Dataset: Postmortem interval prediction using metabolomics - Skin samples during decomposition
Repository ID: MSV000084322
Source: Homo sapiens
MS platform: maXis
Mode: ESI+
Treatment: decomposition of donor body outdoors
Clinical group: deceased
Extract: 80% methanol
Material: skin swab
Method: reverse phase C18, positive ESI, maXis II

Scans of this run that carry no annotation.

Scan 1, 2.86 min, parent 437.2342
99.046 89
155.106 261
173.094 115
173.117 683
179.047 106
201.111 936
202.111 133
219.125 999
221.063 96
223.137 124
239.103 90
241.037 98
243.123 87
243.154 99
251.131 105
253.029 96
276.718 103
287.994 112
364.193 103
417.167 96
418.176 89
419.213 127

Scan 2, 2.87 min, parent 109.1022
109.008 159
109.081 310
109.102 999

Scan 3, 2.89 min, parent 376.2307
116.068 94
118.085 106
132.030 104
142.087 81
170.120 95
185.124 74
189.010 84
190.106 72
202.148 87
246.174 96
302.190 190
312.210 79
319.108 73
330.196 87
340.214 149
344.253 72
357.247 91
358.226 145
360.234 78
361.137 74
374.202 149
376.229 999

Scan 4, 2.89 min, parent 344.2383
105.029 106
112.112 176
158.117 110
163.074 999
170.119 78
172.129 80
175.113 74
181.048 201
202.140 104
242.169 68
244.155 77
252.193 68
299.239 283
300.230 64
308.215 78
310.245 66
326.223 149
327.231 95
328.247 149
342.208 122
342.231 92
344.238 329

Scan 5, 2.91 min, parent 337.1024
100.085 47
103.040 54
105.069 41
112.110 45
127.072 40
137.047 77
163.085 45
178.084 69
181.199 41
207.107 46
251.157 41
255.105 52
269.160 41
291.080 62
299.148 123
311.069 62
317.158 41
321.228 44
335.159 113
335.220 44
335.237 46
337.100 999

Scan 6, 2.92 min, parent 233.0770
154.128 527
157.122 749
158.090 583
163.038 527
172.101 777
173.052 999
175.024 763
189.089 666
214.181 652
215.125 541
217.102 541

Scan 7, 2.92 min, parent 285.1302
84.083 215
111.076 143
115.073 215
116.076 146
126.133 223
163.071 204
177.085 138
181.094 127
184.160 130
203.878 175
206.166 344
208.135 167
209.110 122
238.141 273
239.101 140
252.171 999
253.136 278
265.250 127
267.131 127
283.113 278
283.155 212
283.204 228

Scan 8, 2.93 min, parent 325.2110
112.074 48
121.064 48
153.072 65
163.124 53
165.117 50
173.102 47
179.136 45
183.062 53
210.139 46
234.146 47
261.190 50
289.117 64
289.197 50
306.141 44
306.204 94
306.231 53
307.183 102
307.205 130
308.116 50
308.197 101
309.210 89
325.209 999

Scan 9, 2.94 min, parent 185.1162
86.029 964
121.095 876
125.100 929
139.095 298
157.036 999
181.125 736

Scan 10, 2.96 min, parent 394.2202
172.130 25
219.116 23
221.049 19
228.188 28
246.151 29
302.201 41
312.192 37
330.202 80
348.211 61
358.150 28
358.196 117
359.178 26
360.164 20
375.224 19
376.210 401
376.273 28
377.215 115
378.171 22
378.217 26
392.146 26
392.230 41
394.219 999

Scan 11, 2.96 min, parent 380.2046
121.063 340
137.047 59
148.075 98
173.101 40
189.092 37
191.132 42
194.080 480
196.136 54
215.089 40
291.184 43
334.209 48
346.166 37
360.178 33
360.214 62
360.240 42
361.220 33
362.152 47
363.144 56
378.203 77
378.226 93
378.267 42
380.203 999

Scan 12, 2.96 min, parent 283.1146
95.085 56
123.112 58
137.069 58
155.078 63
167.151 53
169.130 97
174.115 53
177.071 59
195.146 50
199.171 55
225.100 58
236.103 73
238.143 82
246.191 64
252.178 79
264.157 53
265.099 69
266.196 80
267.151 52
281.081 50
281.140 84
283.116 999

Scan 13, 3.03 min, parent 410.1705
109.068 45
171.086 60
189.098 53
195.059 47
201.100 65
216.073 51
227.080 191
231.140 44
237.156 70
242.084 50
245.090 999
246.095 116
288.104 73
290.115 44
367.237 61
375.228 67
390.218 50
393.174 47
393.235 219
394.239 95
408.194 46
408.236 93

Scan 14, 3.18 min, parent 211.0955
82.038 312
83.054 166
105.033 336
106.038 144
107.047 261
118.063 161
129.071 144
130.074 236
146.108 276
147.107 219
149.061 999
150.067 290
156.095 307
163.115 285
164.089 323
164.117 486
173.097 153
174.101 573
179.063 144
182.123 345
192.115 716
194.147 148

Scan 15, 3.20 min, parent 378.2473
102.090 133
125.095 63
130.123 123
153.090 79
160.141 76
171.100 64
172.136 58
184.130 72
188.132 66
189.103 134
190.109 68
190.146 66
209.125 58
230.168 95
358.227 77
359.258 57
360.212 101
360.242 194
361.201 55
362.242 61
376.248 229
378.246 999

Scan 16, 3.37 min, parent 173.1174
95.090 65
107.087 110
109.103 999
111.083 118
125.096 79
155.110 498
173.115 991

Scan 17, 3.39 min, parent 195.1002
107.082 109
123.125 91
159.118 100
179.099 118
195.099 999

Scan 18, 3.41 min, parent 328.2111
105.069 85
122.108 77
130.127 96
158.115 77
179.096 104
184.127 180
196.092 79
214.111 108
214.139 100
222.150 103
270.195 106
275.186 91
282.201 234
291.191 151
292.159 114
293.208 183
308.214 83
310.206 82
311.227 122
312.212 79
326.233 249
328.211 999

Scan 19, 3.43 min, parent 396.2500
95.083 79
98.987 61
100.077 57
139.110 63
165.085 52
172.136 89
208.137 53
245.088 56
245.226 58
261.154 53
263.225 118
264.233 53
295.176 51
298.222 49
298.277 286
334.166 50
354.233 121
377.240 99
378.229 59
380.199 81
394.259 130
396.248 999

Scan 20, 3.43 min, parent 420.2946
99.079 41
149.060 41
172.119 48
173.104 47
173.119 48
196.133 51
229.088 43
229.145 162
233.078 51
286.161 41
304.174 45
306.186 34
331.148 33
355.180 38
372.206 32
376.250 36
400.230 43
402.245 40
402.290 57
404.240 39
418.273 84
420.295 999

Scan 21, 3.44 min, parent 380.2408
178.146 50
192.112 59
209.122 52
221.144 50
234.150 66
246.153 51
262.158 51
273.167 48
280.203 58
286.179 65
299.110 51
308.192 73
326.211 94
344.199 108
345.212 69
351.203 60
361.242 72
362.227 847
363.234 217
364.223 125
378.233 389
380.239 999

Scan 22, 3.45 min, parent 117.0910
89.058 273
117.092 999

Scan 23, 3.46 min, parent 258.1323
93.028 192
109.099 259
121.061 222
139.126 215
141.999 202
142.076 192
144.101 387
167.122 259
175.116 239
191.108 182
200.171 195
200.188 434
212.198 239
220.137 262
222.117 178
223.145 205
230.151 178
231.188 178
239.165 336
240.120 999
241.181 195
242.180 182

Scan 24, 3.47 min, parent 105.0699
103.054 31
105.070 999

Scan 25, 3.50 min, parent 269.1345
95.089 49
99.077 32
100.116 30
111.077 27
113.061 43
130.054 32
137.024 27
137.099 32
155.037 32
167.074 37
171.040 27
180.057 36
181.074 33
204.147 31
220.135 32
222.150 29
229.215 26
235.177 34
251.158 51
253.134 32
267.200 33
269.133 999

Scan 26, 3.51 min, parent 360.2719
132.106 107
144.133 105
158.116 300
163.079 143
166.114 114
170.115 146
172.136 169
173.111 110
174.148 190
184.136 207
202.140 351
216.152 118
245.096 108
246.171 270
272.182 122
282.206 113
324.216 150
342.222 426
343.249 106
344.241 199
358.260 252
360.274 999

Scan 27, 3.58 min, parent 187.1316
94.073 770
95.087 824
97.109 797
122.097 756
123.110 999
124.121 554
128.075 567
128.094 891
142.159 715
163.116 783
169.115 824

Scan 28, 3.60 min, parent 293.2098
95.041 75
95.054 109
105.074 81
121.068 66
122.094 66
127.104 67
140.090 72
151.101 91
155.885 72
162.103 99
165.140 67
179.110 100
191.104 101
218.167 82
223.140 101
234.166 68
235.151 70
273.194 85
275.200 169
276.177 115
277.186 72
293.206 999

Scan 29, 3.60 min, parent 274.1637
95.089 371
105.061 431
111.044 339
117.010 415
134.067 355
135.122 371
156.100 339
159.118 420
163.108 519
171.093 360
188.135 344
195.142 404
217.115 349
224.107 399
224.162 442
234.148 442
234.178 999
239.175 322
242.139 366
254.173 704
258.190 339
272.173 464

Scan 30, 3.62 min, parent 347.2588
142.121 171
155.105 172
160.135 159
173.117 215
184.132 197
196.136 118
211.129 529
218.142 102
230.144 102
232.149 228
246.139 108
293.179 172
293.207 171
310.239 123
311.199 127
311.223 282
326.231 106
327.227 129
328.222 241
328.246 349
345.246 334
347.258 999
